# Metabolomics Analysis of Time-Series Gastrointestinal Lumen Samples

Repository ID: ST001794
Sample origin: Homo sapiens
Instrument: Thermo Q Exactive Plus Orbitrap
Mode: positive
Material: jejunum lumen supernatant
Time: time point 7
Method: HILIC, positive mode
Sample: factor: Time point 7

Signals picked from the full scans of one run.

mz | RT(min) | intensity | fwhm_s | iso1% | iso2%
60.0447 | 6.09 | 9.8e5 | 10 | - | -
146.9807 | 6.09 | 8.9e5 | 11 | - | -
287.1011 | 6.09 | 5.4e5 | 3 | 16 | -
545.2907 | 6.09 | 1.9e5 | 3 | - | -
118.0865 | 6.09 | 9.2e5 | 4 | - | -
88.1123 | 6.09 | 7.7e5 | 10 | - | -
323.1722 | 6.09 | 6.0e5 | 3 | - | -
277.0926 | 6.09 | 3.5e5 | 4 | 10 | -
376.2240 | 6.09 | 2.9e5 | 6 | 24 | -
701.3732 | 6.09 | 2.0e5 | 2 | - | -
83.0606 | 6.10 | 2.2e6 | 3 | - | -
102.1280 | 6.11 | 8.8e5 | 4 | - | -
112.0508 | 6.11 | 8.2e5 | 1 | - | -
492.1877 | 6.11 | 5.4e5 | 4 | 34 | -
322.1505 | 6.11 | 4.6e5 | 4 | - | -
497.1431 | 6.11 | 2.3e5 | 4 | 17 | -
77.0387 | 6.11 | 1.6e6 | 2 | - | -
520.2193 | 6.11 | 2.4e5 | 4 | 34 | -
235.1196 | 6.12 | 8.9e5 | 3 | 10 | -
112.0508 | 6.13 | 2.0e6 | 2 | 6 | -
228.0984 | 6.13 | 5.1e5 | 3 | 12 | -
484.2919 | 6.13 | 3.7e5 | 3 | 28 | -
286.1519 | 6.13 | 3.0e5 | 3 | - | -
455.1897 | 6.13 | 1.9e5 | 2 | - | -
413.1430 | 6.14 | 4.5e5 | 3 | 21 | -
408.1876 | 6.14 | 4.5e5 | 3 | - | -
511.3757 | 6.14 | 2.6e5 | 3 | 51 | -
211.0975 | 6.14 | 2.0e5 | 3 | - | -
142.0041 | 6.14 | 1.9e5 | 15 | - | -
60.0448 | 6.14 | 8.8e5 | 20 | - | -
436.2188 | 6.14 | 5.6e5 | 3 | 29 | -
61.0400 | 6.14 | 3.7e5 | 12 | - | -
568.3120 | 6.14 | 2.1e5 | 4 | 47 | -
547.3432 | 6.15 | 9.4e5 | 2 | 35 | -
546.3302 | 6.15 | 7.6e5 | 4 | - | -
530.3161 | 6.15 | 4.8e5 | 2 | 37 | -
161.0925 | 6.15 | 3.0e5 | 3 | - | -
552.2981 | 6.15 | 2.3e5 | 2 | - | -
604.3833 | 6.16 | 2.5e5 | 3 | 33 | -
512.3053 | 6.16 | 2.1e5 | 2 | - | -
382.2014 | 6.16 | 2.0e5 | 10 | - | -
533.3270 | 6.16 | 8.6e5 | 2 | 31 | -
540.3771 | 6.16 | 6.4e5 | 3 | 38 | -
516.3002 | 6.16 | 4.6e5 | 2 | - | -
598.4301 | 6.16 | 3.0e5 | 3 | 34 | -
498.2893 | 6.16 | 2.5e5 | 2 | - | -
314.0927 | 6.17 | 4.8e5 | 3 | 15 | -
84.0810 | 6.17 | 3.0e5 | 6 | - | -
535.1097 | 6.17 | 2.2e5 | 2 | - | -
83.0606 | 6.18 | 2.0e6 | 6 | - | -
126.0666 | 6.18 | 2.9e5 | 3 | - | -
340.1641 | 6.18 | 2.7e5 | 3 | - | -
562.3598 | 6.18 | 2.2e5 | 3 | 31 | -
625.1782 | 6.19 | 2.2e6 | 2 | 30 | 8
647.1604 | 6.19 | 1.2e6 | 2 | 31 | 8
317.0667 | 6.19 | 4.3e5 | 2 | - | -
106.0866 | 6.20 | 3.6e5 | 4 | - | -
115.1233 | 6.20 | 2.8e5 | 26 | - | -
198.1774 | 6.20 | 2.0e5 | 6 | - | -
122.0968 | 6.21 | 2.5e6 | 6 | - | -
118.0866 | 6.21 | 9.9e5 | 6 | - | -
265.1779 | 6.21 | 7.4e5 | 16 | 17 | -
267.1687 | 6.21 | 5.8e5 | 4 | - | -
72.0810 | 6.21 | 2.4e5 | 11 | - | -
425.1430 | 6.22 | 2.1e6 | 2 | 17 | -
448.2190 | 6.22 | 9.8e5 | 2 | 21 | -
303.2401 | 6.22 | 9.6e5 | 4 | 16 | -
441.1172 | 6.22 | 8.4e5 | 2 | 17 | -
414.3016 | 6.22 | 7.7e5 | 2 | 31 | -
289.2244 | 6.22 | 6.8e5 | 4 | 11 | -
342.2399 | 6.22 | 6.2e5 | 8 | 27 | -
489.3661 | 6.22 | 4.5e5 | 2 | 23 | -
113.1076 | 6.22 | 4.3e5 | 18 | - | -
550.1938 | 6.22 | 3.2e5 | 2 | - | -
647.3408 | 6.22 | 3.0e5 | 2 | - | -
512.2692 | 6.22 | 2.7e5 | 3 | - | -
235.1295 | 6.22 | 2.4e5 | 2 | - | -
482.3128 | 6.22 | 1.9e5 | 3 | - | -
86.0966 | 6.23 | 3.4e5 | 5 | - | -
350.2086 | 6.23 | 2.2e5 | 3 | - | -
265.1556 | 6.24 | 2.4e6 | 3 | 14 | -
102.1280 | 6.24 | 8.3e5 | 5 | - | -
160.0972 | 6.24 | 4.5e5 | 3 | - | -
730.4654 | 6.25 | 8.8e5 | 3 | - | -
504.2732 | 6.25 | 6.0e5 | 2 | 36 | -
489.3028 | 6.25 | 4.6e5 | 2 | - | -
120.0811 | 6.25 | 2.0e5 | 3 | - | -
77.0387 | 6.27 | 1.7e6 | 12 | - | -
167.0860 | 6.27 | 3.8e5 | 3 | - | -
165.0704 | 6.27 | 3.5e5 | 4 | - | -
485.2692 | 6.27 | 3.2e5 | 3 | - | -
133.1015 | 6.27 | 3.0e5 | 4 | - | -
117.0787 | 6.27 | 2.3e5 | 3 | - | -
319.2430 | 6.27 | 2.2e5 | 2 | - | -
112.3275 | 6.27 | 1.9e5 | 4 | - | -
337.2534 | 6.28 | 2.1e6 | 3 | 26 | -
120.8336 | 6.28 | 1.7e6 | 3 | - | -
116.8278 | 6.28 | 1.4e6 | 3 | - | -
112.0744 | 6.28 | 1.3e6 | 3 | - | -
141.0703 | 6.28 | 1.2e6 | 3 | - | -
107.5718 | 6.28 | 9.9e5 | 3 | - | -
120.8364 | 6.28 | 9.7e5 | 3 | - | -
129.0702 | 6.28 | 9.5e5 | 3 | - | -
119.0859 | 6.28 | 9.3e5 | 3 | - | -
116.8304 | 6.28 | 8.9e5 | 3 | - | -
169.1016 | 6.28 | 8.9e5 | 2 | - | -
143.0860 | 6.28 | 8.7e5 | 3 | - | -
131.0859 | 6.28 | 8.6e5 | 3 | - | -
112.0769 | 6.28 | 8.2e5 | 3 | - | -
145.1016 | 6.28 | 6.3e5 | 3 | - | -
107.5741 | 6.28 | 5.7e5 | 3 | - | -
153.0703 | 6.28 | 5.6e5 | 3 | - | -
117.0702 | 6.28 | 5.5e5 | 3 | - | -
171.1173 | 6.28 | 5.4e5 | 3 | - | -
179.0860 | 6.28 | 5.2e5 | 3 | - | -
159.1174 | 6.28 | 4.9e5 | 3 | - | -
227.1436 | 6.28 | 4.9e5 | 2 | - | -
79.0544 | 6.28 | 4.7e5 | 2 | - | -
121.0845 | 6.28 | 4.4e5 | 3 | - | -
199.1487 | 6.28 | 4.0e5 | 2 | - | -
103.0693 | 6.28 | 3.9e5 | 3 | - | -
112.3253 | 6.28 | 3.6e5 | 3 | - | -
121.0871 | 6.28 | 2.7e5 | 3 | - | -
107.8228 | 6.28 | 2.2e5 | 3 | - | -
156.0938 | 6.28 | 2.0e5 | 3 | - | -
107.8248 | 6.28 | 1.9e5 | 1 | - | -
103.0545 | 6.28 | 1.9e5 | 1 | - | -
128.0624 | 6.29 | 1.9e6 | 3 | 9 | -
91.0545 | 6.29 | 1.7e6 | 3 | - | -
105.0702 | 6.29 | 1.3e6 | 4 | - | -
209.1330 | 6.29 | 1.1e6 | 3 | - | -
115.0545 | 6.29 | 1.0e6 | 3 | - | -
142.0782 | 6.29 | 9.3e5 | 3 | - | -
155.0859 | 6.29 | 8.8e5 | 3 | - | -
157.1016 | 6.29 | 8.8e5 | 3 | - | -
183.1175 | 6.29 | 5.4e5 | 3 | - | -
181.1017 | 6.29 | 4.4e5 | 2 | - | -
133.5801 | 6.29 | 4.1e5 | 2 | - | -
185.1333 | 6.29 | 2.2e5 | 2 | - | -
133.3291 | 6.29 | 1.3e6 | 3 | - | -
133.3323 | 6.29 | 7.8e5 | 3 | - | -
95.0494 | 6.29 | 5.9e5 | 18 | - | -
304.1814 | 6.29 | 4.8e5 | 4 | - | -
561.3583 | 6.31 | 9.0e5 | 4 | 36 | -
304.1757 | 6.31 | 3.8e5 | 3 | - | -
229.1188 | 6.31 | 2.2e5 | 4 | - | -
83.0606 | 6.32 | 1.5e6 | 2 | - | -
538.2819 | 6.32 | 2.6e5 | 3 | - | -
214.1493 | 6.33 | 5.8e5 | 5 | - | -
83.0606 | 6.34 | 1.6e6 | 1 | - | -
102.1280 | 6.34 | 8.2e5 | 9 | - | -
513.3817 | 6.34 | 7.6e5 | 7 | 14 | -
174.1243 | 6.34 | 1.9e5 | 2 | - | -
531.3110 | 6.35 | 3.4e5 | 2 | 45 | -
342.2399 | 6.35 | 3.4e5 | 10 | - | -
488.2996 | 6.36 | 2.0e6 | 8 | 28 | -
514.3616 | 6.36 | 1.2e6 | 3 | 24 | -
483.2539 | 6.36 | 4.4e5 | 3 | - | -
60.0641 | 6.36 | 3.7e5 | 13 | - | -
559.4195 | 6.36 | 3.1e5 | 2 | - | -
401.2770 | 6.36 | 2.3e5 | 3 | - | -
572.4144 | 6.36 | 2.2e5 | 2 | - | -
141.0872 | 6.36 | 1.9e6 | 3 | 7 | -
83.0606 | 6.36 | 1.7e6 | 3 | - | -
118.0865 | 6.36 | 1.1e6 | 6 | - | -
163.1333 | 6.36 | 9.8e5 | 185 | - | -
139.0841 | 6.36 | 8.7e5 | 3 | - | -
504.2737 | 6.36 | 6.4e5 | 5 | 25 | -
137.0715 | 6.36 | 5.8e5 | 3 | - | -
97.0842 | 6.36 | 4.6e5 | 3 | - | -
605.4001 | 6.36 | 4.3e5 | 2 | - | -
96.0762 | 6.36 | 3.0e5 | 3 | - | -
490.2083 | 6.36 | 2.2e5 | 2 | - | -
318.1822 | 6.37 | 9.5e5 | 3 | 21 | -
146.9807 | 6.37 | 6.8e5 | 32 | - | -
135.1019 | 6.37 | 5.1e5 | 14 | - | -
783.4926 | 6.37 | 3.4e5 | 2 | 33 | -
263.0769 | 6.38 | 8.2e5 | 7 | 15 | -
142.0042 | 6.38 | 2.0e5 | 7 | - | -
116.0822 | 6.39 | 1.3e6 | 2 | - | -
144.9826 | 6.39 | 1.5e6 | 16 | - | -
265.1779 | 6.39 | 6.7e5 | 17 | - | -
530.2798 | 6.39 | 6.7e5 | 3 | 38 | -
449.3381 | 6.39 | 6.6e5 | 3 | 30 | -
450.3227 | 6.39 | 3.4e5 | 3 | 43 | -
375.2976 | 6.39 | 2.7e5 | 3 | - | -
391.2853 | 6.39 | 1.9e5 | 13 | - | -
330.2397 | 6.40 | 1.8e6 | 3 | 20 | -
509.3601 | 6.40 | 1.1e6 | 2 | - | -
427.2927 | 6.40 | 1.0e6 | 3 | 23 | -
546.3300 | 6.40 | 9.8e5 | 3 | 35 | -
512.3466 | 6.40 | 9.4e5 | 3 | 32 | -
481.3286 | 6.40 | 7.2e5 | 3 | 32 | -
214.0328 | 6.40 | 6.2e5 | 31 | - | -
454.2939 | 6.40 | 4.8e5 | 3 | 26 | -
446.2912 | 6.40 | 3.3e5 | 2 | - | -
456.2816 | 6.40 | 2.6e5 | 3 | - | -
412.2105 | 6.40 | 2.5e5 | 4 | - | -
795.5492 | 6.40 | 2.4e5 | 2 | 54 | -
477.3697 | 6.40 | 2.3e5 | 3 | - | -
